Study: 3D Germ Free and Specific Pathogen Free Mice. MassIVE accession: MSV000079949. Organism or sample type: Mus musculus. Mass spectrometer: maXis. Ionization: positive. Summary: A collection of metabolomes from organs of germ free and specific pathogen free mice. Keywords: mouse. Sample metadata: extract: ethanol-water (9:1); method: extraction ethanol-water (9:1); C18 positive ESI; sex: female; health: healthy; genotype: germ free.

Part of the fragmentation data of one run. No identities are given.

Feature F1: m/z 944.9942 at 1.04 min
# big peaks, > 50 %
944.9819
# mid-size peaks, 15–50 %
832.9610 115.0478 845.4049 910.3036 685.1366 676.6765 762.6758 627.6820 682.3973 839.7906 792.8433 774.7345 741.6815 573.8426 656.7620 783.9965 738.6854 739.0420 809.7634 866.2875 851.6992 619.7885 662.6796
# small peaks, ≤ 15 %
661.5952 842.7945 580.6531 859.2808

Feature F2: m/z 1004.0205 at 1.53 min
# big peaks, > 50 %
943.9944
# mid-size peaks, 15–50 %
944.9960 843.0830 730.4746
# small peaks, ≤ 15 %
941.2394 908.6671 792.9832 624.7769 944.1209 398.8335 863.9546 927.7614 729.2878 938.7406 745.3890 947.2316 859.3041 524.6592 794.5905 882.7941 922.4227 946.0034 928.4214 946.6356 629.8652 672.6647 945.1099

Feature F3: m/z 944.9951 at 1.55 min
# big peaks, > 50 %
944.9846 471.4174
# mid-size peaks, 15–50 %
824.8229 614.8003 835.0046 656.9047 140.0753 806.5015 565.7146 599.6742 881.4009 934.7496 551.7316 658.3218 558.7435 653.6684 764.5160 859.7238 887.6439 865.6089 943.4423 942.6793 682.2052 830.8282 876.9391

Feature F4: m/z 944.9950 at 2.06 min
# big peaks, > 50 %
944.9959
# mid-size peaks, 15–50 %
849.8029 116.0414 722.6622 928.4575 309.2401 511.4344 293.2365 778.9505 517.8650 772.0089 757.2996 832.1404 748.6921 468.8398 400.9680 642.4947 922.0240 862.5409 883.1306 574.7761 724.6729 764.0046 537.3795 751.9210 931.7554 941.3549 550.2429 928.4999

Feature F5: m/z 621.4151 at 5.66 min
# big peaks, > 50 %
621.4147
# mid-size peaks, 15–50 %
429.8547
# small peaks, ≤ 15 %
298.1482 359.6552 497.2340 279.1836 519.1140 616.3582 321.0861 380.7924 167.1215 284.9860 535.1879 312.0287 164.9341 346.0599 469.8520 525.1733 230.2499 328.8873 322.9838 195.0044 244.8968 338.8939 275.9216 455.1631 142.9411 256.9814 536.7618 585.3369 416.2483 540.0250 553.0157 411.6619 300.8349 333.0170

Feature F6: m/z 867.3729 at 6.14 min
# big peaks, > 50 %
453.1652
# mid-size peaks, 15–50 %
454.1711 437.1872
# small peaks, ≤ 15 %
455.1654 136.9218 827.8676 351.2116 648.4080 405.7184 452.7235 563.0646 672.0969 450.9151 695.9697 346.9998 614.9721 746.2296 777.8463 456.1687 380.2069 449.5232 561.4903 316.9109 453.0070 786.9650 452.3345 526.7734 745.0897 451.9034 578.1165 595.6885 363.4270 570.0720 809.6437 618.5512 797.0908

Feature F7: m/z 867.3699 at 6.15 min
# big peaks, > 50 %
453.1674
# mid-size peaks, 15–50 %
454.1689
# small peaks, ≤ 15 %
455.1704 84.0827 457.0523 437.2636 453.8706 812.3838 315.1581 223.0914 456.1646 387.1298 571.0551 227.7442 193.0579 524.0761 592.9119 634.4127 252.0218 634.0273 809.0219 249.1049 272.0653 579.1447 437.1914 595.0291 864.5967 675.0739 769.0344 769.2770 457.1627 593.0911 306.8188 339.6849 551.1896 589.1232

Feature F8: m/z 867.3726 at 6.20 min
# big peaks, > 50 %
453.1673
# mid-size peaks, 15–50 %
454.1706 455.1710
# small peaks, ≤ 15 %
438.1946

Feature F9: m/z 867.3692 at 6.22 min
# big peaks, > 50 %
453.1693
# mid-size peaks, 15–50 %
454.1704 455.1666
# small peaks, ≤ 15 %
437.1839 273.0597 203.8975 207.0575 453.0282 680.2330 723.9930 218.9100 371.1720 453.2663 293.1682 586.9636 361.0284 571.2070 167.1960 625.2336 117.9916 457.1798 694.0674 551.1989 865.3566 404.0146 441.0334 830.1686

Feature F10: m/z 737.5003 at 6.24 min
# big peaks, > 50 %
737.5018
# mid-size peaks, 15–50 %
438.2074 327.1844 437.1970
# small peaks, ≤ 15 %
142.9364 430.9518 639.0425 243.0866 699.6772 175.1328 583.1605 185.0879 381.9649 676.9243 293.1002 446.9856 471.0503 438.8321 605.1577 734.3851 284.8888 392.7234 167.0650 238.1193 631.8819 566.1255 697.0558 320.1394 607.0614 673.0148 576.9368 627.2982 648.0944 485.0492 678.9687 538.0983

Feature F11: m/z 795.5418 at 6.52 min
# big peaks, > 50 %
795.5378
# small peaks, ≤ 15 %
460.8935 125.0335 427.0403 512.7791 84.0899 416.7959 740.9662 382.9989 543.1407 276.0933 658.6169 793.7326 517.1683 579.1398 337.2820 666.8970 793.6486 199.1063 400.1959 427.2539 569.1564 417.1125 472.0516 550.9841 559.3022 300.2973 564.9010 686.9998 702.4665 339.1758 600.9252 679.0255 751.0366 786.6974 617.0443

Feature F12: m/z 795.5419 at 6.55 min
# big peaks, > 50 %
795.5423
# small peaks, ≤ 15 %
175.1327 519.3721 747.7726 631.2573 115.9600 357.1373 740.8635 401.0075 522.0529 146.0955 660.1891 770.9704 204.9150 431.9880 499.0842 597.1838 413.3253 465.9816 712.0933 523.4846 409.2898 617.6617 715.1254 186.0763 411.1096 751.1357 775.5805 503.1023 533.0012 673.1384 683.3420 735.3549 775.0602 625.0745 763.0428

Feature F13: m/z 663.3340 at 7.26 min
# big peaks, > 50 %
663.3361
# mid-size peaks, 15–50 %
343.2238 344.2304 205.0573 199.0670 306.8745 293.2091 637.5258
# small peaks, ≤ 15 %
565.6999 371.1567 463.1454 347.0258 216.9146 120.1390 225.7537 609.1103 633.8871 211.1103 254.0043 325.2152 583.7943 242.2845 136.0648 200.9788 224.0098 301.1626 285.1472 301.0108 443.3032 580.9639 605.4217 292.1650 359.2517 365.1419 318.8567 280.8401

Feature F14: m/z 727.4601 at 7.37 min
# big peaks, > 50 %
727.4564
# mid-size peaks, 15–50 %
335.2554 184.0716 396.2253 413.8752 265.1133 517.7200 362.9195 333.2420 417.3441 531.1168
# small peaks, ≤ 15 %
310.1950 428.6974 319.2259 343.1780 446.0908 640.9887 586.2319 607.3797 696.0380 261.0380 441.2965 459.3373 490.1584 528.8926 578.1884 482.8714 271.1640 325.1775 458.1154 580.3604 546.3792 608.2471 203.0469 242.2753 545.1672

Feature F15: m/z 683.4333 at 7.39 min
# big peaks, > 50 %
683.4323
# mid-size peaks, 15–50 %
184.0779
# small peaks, ≤ 15 %
388.9037 448.2599 227.0309 219.0012 265.2558 381.1612 261.0380 301.1350 115.9578 494.2997 282.8375 292.2466 357.1712 668.9778 292.0971 546.4304 453.3033 296.1198 301.1730 365.2142 570.2621 382.1981 499.2131 283.9635 297.1983 100.0731 164.9189 399.1866 432.0088 439.8821 354.2320 352.2183 379.2580 579.1544

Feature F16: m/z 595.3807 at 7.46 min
# big peaks, > 50 %
595.3807
# mid-size peaks, 15–50 %
319.2306 321.2237
# small peaks, ≤ 15 %
494.9451 168.9820 344.1250 189.1804 176.1127 230.9412 300.1974 109.1074 105.0756 392.2586 184.0724 320.2318 356.1838 317.1115 90.9773 315.1843 317.1799 246.9854 578.3460 124.9824 219.2130 261.0027 261.0380 319.1087 316.1874 371.1720 318.1152 389.1702 255.1556 425.2102 253.1022 348.2043 365.1153

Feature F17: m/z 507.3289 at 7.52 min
# big peaks, > 50 %
507.3299
# mid-size peaks, 15–50 %
176.9870 317.1517 409.7743
# small peaks, ≤ 15 %
249.1395 236.9521 155.0093 181.9749 244.9747 247.0168 237.1510 367.3225 201.1592 263.0718 503.1025 178.1181 299.3715 332.0783 198.1398 376.7769 443.2406 464.3612 497.5446 232.0755 435.1464 131.0729 505.3120 363.9503 385.0676 140.0682 412.2512 331.1842 371.1645 381.1923 504.2848 156.9482

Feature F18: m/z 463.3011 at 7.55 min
# big peaks, > 50 %
463.3039
# mid-size peaks, 15–50 %
246.2303 164.9254 166.1082 278.9083 243.0310 184.1077 371.1226 327.1847 122.1059 213.1081
# small peaks, ≤ 15 %
155.0126 221.0004 294.3064 448.3150 107.0842 207.1178 349.0732 203.0273 294.3303 156.0730 331.9373 222.0892 263.2493 459.1205 341.2881 345.2510 417.2511 180.8425 271.2465 341.2294 343.2188 147.0655 377.1939 337.2751 461.2014

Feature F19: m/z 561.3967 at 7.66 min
# big peaks, > 50 %
561.3939
# small peaks, ≤ 15 %
265.1425 201.1113 319.2260 393.2751 81.0680 270.1768 407.2455 237.1449 465.2912 97.0616 410.3282 164.9316 407.1814 302.0740 234.9886 323.2948 523.3392 237.1051 264.1950 469.2357 179.0850 321.2395 421.2395 279.2268 264.0981 478.1350 305.1463 330.1612 220.1795 142.9364 185.1637 335.2700 261.1472 295.1798 490.2378

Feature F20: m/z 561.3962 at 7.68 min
# big peaks, > 50 %
561.3954
# mid-size peaks, 15–50 %
332.1217 323.2521
# small peaks, ≤ 15 %
164.9158 302.1500 324.2856 435.0468 547.7275 222.8837 411.8072 215.0654 259.0858 262.9106 328.8224 261.9059 290.8211 177.1272 269.1550 319.2136 277.2109 428.1338 481.2609 279.1571 283.2806 321.2393 371.2027 414.8949 515.0008 263.1685 302.8726 423.3432 149.0925 253.2003 354.2282 293.7267 343.2553

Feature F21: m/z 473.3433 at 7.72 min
# big peaks, > 50 %
473.3457
# small peaks, ≤ 15 %
164.9419 252.9221 295.0843 387.1378 285.9467 354.9395 445.7216 168.0969 304.1852 231.0893 396.1581 439.3612 385.2666 470.3733 212.8875 409.2297 466.7589 175.0592 345.2360 415.2271 295.1150 249.0674 276.8239 180.9600 176.9368 169.0777 275.1199 338.8319 301.0730 417.3076 339.1686 386.1684 213.0093 289.0814 408.9121

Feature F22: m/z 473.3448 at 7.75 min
# big peaks, > 50 %
473.3462
# mid-size peaks, 15–50 %
155.8594 343.2297
# small peaks, ≤ 15 %
325.0880 200.0753 215.1762 357.1075 351.2528 137.0917 286.0913 299.3337 148.1232 414.2556 421.2192 366.2939 160.1018 438.2245 389.2645 261.1537 333.9720 124.9358 273.1058 413.1598 372.2568 173.0791 253.0391 265.9427 350.2253 465.9390 399.1787 251.0477 362.2231

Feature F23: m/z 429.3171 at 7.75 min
# big peaks, > 50 %
429.3185
# mid-size peaks, 15–50 %
324.3328
# small peaks, ≤ 15 %
369.0803 314.0300 298.2170 385.2549 234.9064 253.9062 317.1270 371.1684 324.8802 260.1492 318.9988 327.0751 186.9152 197.1869 218.0228 371.2450 157.1002 173.0765 193.0469 427.3117 104.0005 166.9983 124.0354 205.1969 235.2021 367.3828 156.0282 252.7577 355.2542 373.1894 373.2316 388.3317 325.3282 375.2851

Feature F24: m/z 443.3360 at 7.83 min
# big peaks, > 50 %
443.3343
# small peaks, ≤ 15 %
138.1270 200.0274 160.0338 441.2005 189.0082 197.0528 159.0696 323.1625 292.1956 366.2025 209.1164 164.9265 278.1384 142.9530 314.2695 345.2358 366.3671 325.1668 243.0990 341.2217 345.3097 289.1861 157.1126 260.8389 261.2211 181.1231 397.2428 337.0266 373.3505 321.2464 359.3120 276.9395 287.1648

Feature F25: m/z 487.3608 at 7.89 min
# big peaks, > 50 %
487.3622
# mid-size peaks, 15–50 %
343.2296
# small peaks, ≤ 15 %
311.1937 371.1659 184.9852 433.6880 256.2651 260.8647 272.7019 425.3088 158.9218 188.0857 339.2162 485.3558 124.0354 418.3235 315.1931 319.3895 444.7653 345.2396 174.0140 251.1107 485.2069 391.3145 247.2043 236.9705 290.8788 164.9295 457.7923 303.2257 427.2007 485.2902 341.7692 483.0594 430.2135 426.1783

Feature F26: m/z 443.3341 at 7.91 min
# big peaks, > 50 %
443.3326
# small peaks, ≤ 15 %
195.1795 407.3781 339.2346 169.0571 329.2012 399.2463 208.1346 278.8683 168.0351 340.2165 259.1339 322.2414 281.1668 139.1147 164.9189 213.0065 440.1659 380.8548 186.9153 311.3165 411.1703 256.9785 316.1896 362.1135 227.1088 385.1887 323.2628

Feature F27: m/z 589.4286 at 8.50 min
# big peaks, > 50 %
589.4250
# mid-size peaks, 15–50 %
193.9148 285.2946
# small peaks, ≤ 15 %
401.2221 228.9575 157.0825 261.1469 368.9842 123.1181 125.0956 164.9356 178.1257 390.2018 470.3209 214.1158 471.2223 297.1293 355.3398 369.7560 139.0746 176.0677 311.1091 433.1245 242.1419 271.1182 307.3026 372.1872 222.8834 293.2122 240.1417 359.2588 413.2885 154.9720 369.1103 529.2715 265.0483

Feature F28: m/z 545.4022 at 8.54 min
# big peaks, > 50 %
545.4020
# small peaks, ≤ 15 %
341.0602 543.2566 158.9668 256.0487 98.9171 215.0945 407.2655 211.0266 140.0705 265.1457 213.0064 543.2983 227.1836 325.2313 164.9495 150.1355 235.2355 360.2621 539.3163 218.8747 138.0896 367.1846 485.2418 372.2643 146.9786 370.3376 243.2819 375.8205 487.2231 217.0874 221.1125 321.2393 284.2584 292.8484 343.1117

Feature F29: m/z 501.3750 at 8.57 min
# big peaks, > 50 %
501.3753
# small peaks, ≤ 15 %
87.0448 176.0705 197.0780 207.2150 320.8867 390.1748 498.9822 121.0318 265.0583 457.3074 420.3546 221.1066 227.1956 195.0961 229.1203 344.1103 223.1420 317.1977 338.1516 366.3015 263.0492 405.3863 268.1059 472.3066 213.0035 261.1151 294.1732 313.2097 319.2615 390.3083 233.1062 394.3283 419.0596 426.2111 406.2513

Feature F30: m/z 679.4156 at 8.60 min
# big peaks, > 50 %
679.4180
# small peaks, ≤ 15 %
351.2751 324.1890 413.3375 321.2417 394.2493 291.2333 374.0307 401.2386 323.1804 240.8448 318.7751 268.1333 303.9009 677.4098 184.0765 405.2382 666.2659 261.2179 397.2072 341.2952 327.2204 347.0999 322.2341 350.2103 381.3009 428.2037 434.1889 477.2183 292.2534 347.2555 607.1691 677.6019 272.9710 349.2698 231.1346

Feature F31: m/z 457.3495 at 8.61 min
# big peaks, > 50 %
457.3497
# small peaks, ≤ 15 %
211.2057 353.2337 278.7155 215.0508 219.1645 328.3000 307.2228 164.9265 190.0454 321.2857 334.2589 439.2028 413.2365 432.5172 403.3118 430.2423 184.8906 261.9477 352.3489 287.2760 455.1505 140.9164 455.4686 397.2706 453.0114 343.2369 432.1245 399.2064 445.2977 161.9734 212.1254 422.4398 368.8358 173.1340 325.1991

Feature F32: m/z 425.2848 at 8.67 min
# big peaks, > 50 %
425.2874
# small peaks, ≤ 15 %
301.1415 225.0253 324.3224 171.0164 258.2542 365.2707 294.1865 367.2489 259.0919 292.2599 165.0872 184.0615 363.2220 299.2025 421.2104 99.0812 135.1203 303.2702 355.1974 287.2722 304.2264 315.1190 353.2370 371.1639 360.1750 343.2917 392.0377 411.8148 217.0286 423.4490 231.1434 139.0770 182.1087 273.2762 420.7209

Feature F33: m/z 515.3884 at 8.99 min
# big peaks, > 50 %
515.3926
# mid-size peaks, 15–50 %
175.0459 456.1347
# small peaks, ≤ 15 %
425.2060 245.0678 399.2777 273.1713 135.0026 195.0654 286.8447 326.9686 349.3031 245.1892 267.1075 375.1808 349.2288 384.1278 456.4149 192.0730 243.0369 256.2680 283.2002 419.3483 473.1016 144.0770 229.9815 257.2651 357.1410 409.6558 277.1843 299.2681 283.2704 341.3538 98.0885 263.1587 513.3574

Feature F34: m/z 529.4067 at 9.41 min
# big peaks, > 50 %
529.4055
# small peaks, ≤ 15 %
183.1216 224.1375 201.0464 221.1598 479.5703 130.0757 286.8380 282.0740 184.8851 165.1231 252.8903 500.6886 181.1204 359.2140 372.3064 213.1195 290.8481 291.8049 331.2564 379.8272 269.1093 302.8206 329.1144 238.0825 339.2856 413.3010 527.8827 311.2847 321.1324 501.7522 391.3417 393.3008 527.4991 133.0901 525.4603

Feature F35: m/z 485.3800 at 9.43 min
# big peaks, > 50 %
485.3770
# mid-size peaks, 15–50 %
80.9517
# small peaks, ≤ 15 %
426.7692 413.2889 106.0826 347.2220 401.2623 410.1347 482.5343 483.2907 349.1545 209.1566 420.4686 443.3366 226.8511 204.9832 483.4393 424.1492 93.9495 389.9156 252.0028 176.9817 219.8285 396.6922 482.2730 381.3318 98.0964 274.2072 319.3076 376.7111 327.1915 468.3145 165.0822 364.7697 417.3115

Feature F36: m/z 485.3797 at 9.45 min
# big peaks, > 50 %
485.3832
# small peaks, ≤ 15 %
248.7912 123.1204 479.9185 111.0825 397.7341 249.1362 435.4737 483.3447 282.2776 149.0560 235.1273 291.2007 343.2294 383.2206 427.1758 155.1379 204.9291 255.8736 333.1947 341.1848 176.0652 313.1708 365.1000 400.2395 414.2916 441.3256 357.3250 443.3114 326.8463 439.2442 391.2827 427.2086 246.1332 225.1924 401.3419

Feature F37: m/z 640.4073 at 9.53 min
# big peaks, > 50 %
640.4101
# mid-size peaks, 15–50 %
87.0456 203.1294 475.2791 145.0857 229.1443 342.3021 499.3552 309.3274 638.3815 488.3338 195.1044 321.1574 455.9481 99.0813 254.2040 293.0083
# small peaks, ≤ 15 %
286.8179 400.2715 472.1009 371.2333 243.0463 133.0804 471.3394 234.0875 580.4850 162.9134 342.2028 424.7431 501.3160 268.1222 510.2885 332.8394 333.2602 361.3166 381.1844

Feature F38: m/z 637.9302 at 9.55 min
# big peaks, > 50 %
203.1285 87.0433 261.1694
# mid-size peaks, 15–50 %
57.0666 255.1588 277.2473 177.1192 399.2282 305.1879 314.7207 377.2669 411.1983 635.3344 581.4096 307.8293 115.0755 422.2804 273.1615 234.1752 319.2133 346.7777 348.2897 472.0819 302.8276 334.8078 337.2310 256.1377 227.1267 258.1619 276.0240 281.1400 467.0937 229.1413 255.1175 352.1847 353.3570

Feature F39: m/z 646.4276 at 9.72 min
# big peaks, > 50 %
646.4237
# mid-size peaks, 15–50 %
280.1505 644.4069 284.8081 472.2654 189.0955 216.1014 579.5511 373.2504 644.4577 586.4125 109.0783 587.4054 643.5526 96.0887 193.0799 335.2516 261.1375 602.3098 181.0535 367.3177 447.3006 234.1540 235.1500 251.1735 298.1618 465.5396 321.2427 331.2056 205.0913 259.0856 298.1069 381.0755 415.2753 478.2563 505.3786

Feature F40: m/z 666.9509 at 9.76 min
# big peaks, > 50 %
200.1232 203.1252 341.1904 664.4713 87.0433 261.1741
# mid-size peaks, 15–50 %
245.1675 229.1416 645.4656 156.0977 326.3040 287.1782 173.1523 320.2603 177.1087 83.0034 663.9180 316.1965 202.0426 320.2105 425.2061 330.9454 664.9684 399.2461 168.7986 502.4605 287.6972 308.8311 663.3137 175.0959 175.1322 379.2077 184.9852 329.1578 650.3127 473.2618
